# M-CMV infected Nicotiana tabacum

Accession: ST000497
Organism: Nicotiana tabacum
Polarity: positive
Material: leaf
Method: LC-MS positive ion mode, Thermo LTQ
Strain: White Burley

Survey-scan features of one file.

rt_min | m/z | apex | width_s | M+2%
0.55 | 277.0 | 2.1e4 | 3 | -
0.55 | 429.3 | 2.1e4 | 3 | -
0.55 | 706.8 | 2.0e4 | 3 | -
0.55 | 567.4 | 2.0e4 | 3 | -
0.55 | 273.9 | 2.0e4 | 4 | -
0.55 | 889.3 | 1.9e4 | 5 | -
0.55 | 585.0 | 1.9e4 | 4 | -
0.55 | 570.8 | 1.9e4 | 2 | -
0.55 | 835.6 | 1.9e4 | 2 | -
0.55 | 334.9 | 1.9e4 | 3 | -
0.55 | 350.6 | 1.8e4 | 3 | -
0.55 | 979.1 | 1.8e4 | 5 | -
0.55 | 399.2 | 1.8e4 | 5 | -
0.55 | 681.1 | 1.8e4 | 5 | -
0.55 | 566.3 | 1.7e4 | 2 | -
0.55 | 510.0 | 1.7e4 | 5 | -
0.55 | 561.8 | 1.7e4 | 3 | -
0.55 | 631.8 | 1.7e4 | 3 | -
0.55 | 504.0 | 1.6e4 | 3 | -
0.55 | 672.3 | 1.5e4 | 3 | -
0.55 | 717.5 | 1.4e4 | 4 | -
0.55 | 775.5 | 1.4e4 | 3 | -
0.55 | 963.9 | 1.4e4 | 5 | -
0.55 | 772.8 | 1.4e4 | 3 | -
0.55 | 975.3 | 1.3e4 | 2 | -
0.55 | 919.2 | 1.3e4 | 2 | -
0.55 | 773.8 | 1.3e4 | 6 | -
0.55 | 639.6 | 1.3e4 | 5 | -
0.55 | 958.9 | 1.2e4 | 4 | -
0.55 | 242.9 | 1.1e4 | 4 | -
0.55 | 541.0 | 1.1e4 | 7 | -
0.55 | 951.2 | 1.1e4 | 4 | -
0.55 | 579.4 | 9.7e3 | 4 | -
0.55 | 880.0 | 9.6e3 | 3 | -
0.55 | 780.0 | 9.5e3 | 3 | -
0.55 | 250.8 | 5.5e4 | 3 | -
0.55 | 415.7 | 4.6e4 | 4 | -
0.55 | 260.8 | 4.1e4 | 3 | -
0.55 | 216.9 | 4.1e4 | 5 | -
0.55 | 364.5 | 4.1e4 | 3 | -
0.55 | 286.9 | 3.8e4 | 5 | -
0.55 | 306.7 | 2.8e4 | 3 | -
0.55 | 403.8 | 2.8e4 | 4 | -
0.55 | 730.9 | 2.5e4 | 3 | -
0.55 | 302.7 | 2.2e4 | 4 | -
0.55 | 431.0 | 2.1e4 | 4 | -
0.55 | 760.5 | 2.1e4 | 2 | -
0.55 | 346.3 | 2.1e4 | 4 | -
0.55 | 536.3 | 2.1e4 | 5 | -
0.55 | 494.5 | 2.1e4 | 5 | -
0.55 | 807.9 | 2.1e4 | 3 | -
0.55 | 496.7 | 2.0e4 | 2 | -
0.55 | 588.0 | 1.9e4 | 4 | -
0.55 | 805.1 | 1.8e4 | 5 | -
0.55 | 700.2 | 1.6e4 | 4 | -
0.55 | 598.9 | 1.6e4 | 5 | -
0.55 | 466.6 | 1.6e4 | 3 | -
0.55 | 333.9 | 1.5e4 | 5 | -
0.55 | 573.2 | 1.5e4 | 5 | -
0.55 | 537.9 | 1.4e4 | 4 | -
0.55 | 271.0 | 1.4e4 | 3 | -
0.55 | 913.4 | 1.4e4 | 3 | -
0.55 | 737.4 | 1.4e4 | 6 | -
0.55 | 914.7 | 1.4e4 | 3 | -
0.55 | 600.0 | 1.4e4 | 5 | -
0.55 | 615.9 | 1.3e4 | 5 | -
0.55 | 868.7 | 1.3e4 | 4 | -
0.55 | 771.5 | 1.3e4 | 3 | -
0.55 | 781.1 | 1.3e4 | 3 | -
0.55 | 945.8 | 1.3e4 | 4 | -
0.55 | 603.2 | 1.2e4 | 3 | -
0.55 | 779.4 | 1.2e4 | 7 | -
0.55 | 636.9 | 1.2e4 | 9 | -
0.55 | 447.1 | 1.2e4 | 5 | -
0.55 | 467.8 | 1.1e4 | 2 | -
0.55 | 955.0 | 1.1e4 | 5 | -
0.55 | 853.8 | 1.1e4 | 4 | -
0.55 | 269.0 | 1.0e4 | 5 | -
0.55 | 360.4 | 1.0e4 | 5 | -
0.55 | 722.5 | 9.3e3 | 6 | -
0.55 | 834.4 | 9.3e3 | 6 | -
0.56 | 402.7 | 4.6e4 | 5 | -
0.56 | 348.2 | 4.4e4 | 2 | -
0.56 | 263.0 | 4.0e4 | 3 | -
0.56 | 514.0 | 3.9e4 | 5 | -
0.56 | 192.9 | 3.6e4 | 5 | -
0.56 | 161.0 | 3.0e4 | 4 | -
0.56 | 557.9 | 2.5e4 | 5 | -
0.56 | 708.1 | 2.4e4 | 3 | -
0.56 | 517.8 | 2.3e4 | 2 | -
0.56 | 468.9 | 2.1e4 | 5 | -
0.56 | 742.9 | 2.0e4 | 7 | -
0.56 | 758.0 | 2.0e4 | 3 | -
0.56 | 744.4 | 2.0e4 | 4 | -
0.56 | 176.0 | 1.9e4 | 4 | -
0.56 | 485.9 | 1.8e4 | 4 | -
0.56 | 557.1 | 1.8e4 | 7 | -
0.56 | 486.8 | 1.8e4 | 5 | -
0.56 | 886.5 | 1.8e4 | 1 | -
0.56 | 480.2 | 1.7e4 | 5 | -
0.56 | 680.0 | 1.7e4 | 2 | -
0.56 | 930.6 | 1.6e4 | 5 | -
0.56 | 500.0 | 1.6e4 | 5 | -
0.56 | 475.0 | 1.6e4 | 5 | -
0.56 | 793.7 | 1.6e4 | 3 | -
0.56 | 899.1 | 1.5e4 | 2 | -
0.56 | 656.2 | 1.5e4 | 5 | -
0.56 | 580.0 | 1.5e4 | 3 | -
0.56 | 500.9 | 1.5e4 | 4 | -
0.56 | 993.0 | 1.4e4 | 2 | -
0.56 | 659.5 | 1.4e4 | 3 | -
0.56 | 776.7 | 1.3e4 | 2 | -
0.56 | 86.1 | 1.3e4 | 3 | -
0.56 | 842.8 | 1.3e4 | 4 | -
0.56 | 480.7 | 1.3e4 | 3 | -
0.56 | 655.0 | 1.3e4 | 4 | -
0.56 | 988.0 | 1.2e4 | 4 | -
0.56 | 551.9 | 1.2e4 | 5 | -
0.56 | 721.9 | 1.2e4 | 5 | -
0.56 | 723.9 | 1.1e4 | 5 | -
0.56 | 676.3 | 1.0e4 | 5 | -
0.56 | 887.8 | 9.4e3 | 4 | -
0.57 | 177.8 | 5.3e4 | 5 | -
0.57 | 184.0 | 4.4e4 | 4 | -
0.57 | 156.2 | 4.2e4 | 5 | -
0.57 | 414.7 | 2.6e4 | 4 | -
0.57 | 174.1 | 2.3e4 | 3 | -
0.57 | 430.3 | 2.0e4 | 5 | -
0.57 | 962.9 | 1.8e4 | 4 | -
0.57 | 188.1 | 1.8e4 | 6 | -
0.57 | 795.0 | 1.7e4 | 2 | -
0.57 | 572.0 | 1.6e4 | 4 | -
0.57 | 755.1 | 1.6e4 | 4 | -
0.57 | 725.9 | 1.5e4 | 5 | -
0.57 | 583.0 | 1.4e4 | 4 | -
0.57 | 267.0 | 1.3e4 | 5 | -
0.57 | 394.8 | 1.3e4 | 5 | -
0.57 | 639.2 | 1.2e4 | 5 | -
0.57 | 818.7 | 1.2e4 | 5 | -
0.57 | 814.4 | 1.1e4 | 4 | -
0.57 | 697.9 | 1.1e4 | 2 | -
0.57 | 512.9 | 3.8e4 | 4 | -
0.57 | 162.4 | 2.7e4 | 3 | -
0.57 | 600.8 | 2.4e4 | 4 | -
0.57 | 528.5 | 2.3e4 | 2 | -
0.57 | 582.2 | 2.2e4 | 4 | -
0.57 | 539.1 | 2.2e4 | 2 | -
0.57 | 587.0 | 2.1e4 | 4 | -
0.57 | 532.2 | 2.0e4 | 1 | -
0.57 | 667.3 | 1.8e4 | 3 | -
0.57 | 517.0 | 1.7e4 | 2 | -
0.57 | 752.1 | 1.7e4 | 3 | -
0.57 | 461.0 | 1.6e4 | 3 | -
0.57 | 256.2 | 1.6e4 | 5 | -
0.57 | 498.9 | 1.4e4 | 5 | -
0.57 | 192.1 | 1.3e4 | 5 | -
0.57 | 556.0 | 1.3e4 | 6 | -
0.57 | 642.6 | 1.2e4 | 5 | -
0.57 | 615.1 | 1.2e4 | 7 | -
0.57 | 936.4 | 1.2e4 | 3 | -
0.57 | 330.8 | 1.2e4 | 5 | -
0.57 | 970.3 | 1.1e4 | 3 | -
0.57 | 526.0 | 1.1e4 | 2 | -
0.57 | 969.4 | 1.1e4 | 2 | -
0.57 | 635.9 | 1.1e4 | 2 | -
0.57 | 684.1 | 1.0e4 | 2 | -
0.57 | 817.2 | 1.0e4 | 5 | -
0.57 | 973.4 | 1.0e4 | 2 | -
0.58 | 318.5 | 2.5e4 | 4 | -
0.58 | 529.7 | 2.4e4 | 5 | -
0.58 | 643.3 | 2.1e4 | 5 | -
0.58 | 796.1 | 1.9e4 | 4 | -
0.58 | 481.3 | 1.8e4 | 4 | -
0.58 | 469.9 | 1.7e4 | 4 | -
0.58 | 482.9 | 1.7e4 | 4 | -
0.58 | 820.7 | 1.6e4 | 5 | -
0.58 | 568.9 | 1.6e4 | 1 | -
0.58 | 692.6 | 1.5e4 | 3 | -
0.58 | 897.4 | 1.5e4 | 3 | -
0.58 | 560.7 | 1.5e4 | 4 | -
0.58 | 551.1 | 1.4e4 | 4 | -
0.58 | 352.8 | 1.3e4 | 5 | -
0.58 | 524.8 | 1.2e4 | 7 | -
0.58 | 883.9 | 1.2e4 | 4 | -
0.58 | 628.1 | 1.1e4 | 3 | -
0.58 | 653.8 | 1.0e4 | 4 | -
0.58 | 444.1 | 1.0e4 | 4 | -
0.58 | 498.0 | 1.0e4 | 2 | -
0.58 | 964.8 | 9.3e3 | 2 | -
0.59 | 284.8 | 4.5e4 | 3 | -
0.59 | 317.3 | 3.7e4 | 5 | -
0.59 | 173.0 | 2.5e4 | 3 | -
0.59 | 300.7 | 2.2e4 | 5 | -
0.59 | 750.1 | 1.5e4 | 4 | -
0.59 | 439.0 | 1.1e4 | 6 | -
0.59 | 298.6 | 1.4e4 | 3 | -
0.59 | 589.1 | 1.3e4 | 6 | -
0.60 | 351.1 | 3.9e4 | 2 | -
0.60 | 434.9 | 3.6e4 | 3 | -
0.60 | 239.0 | 3.2e4 | 3 | -
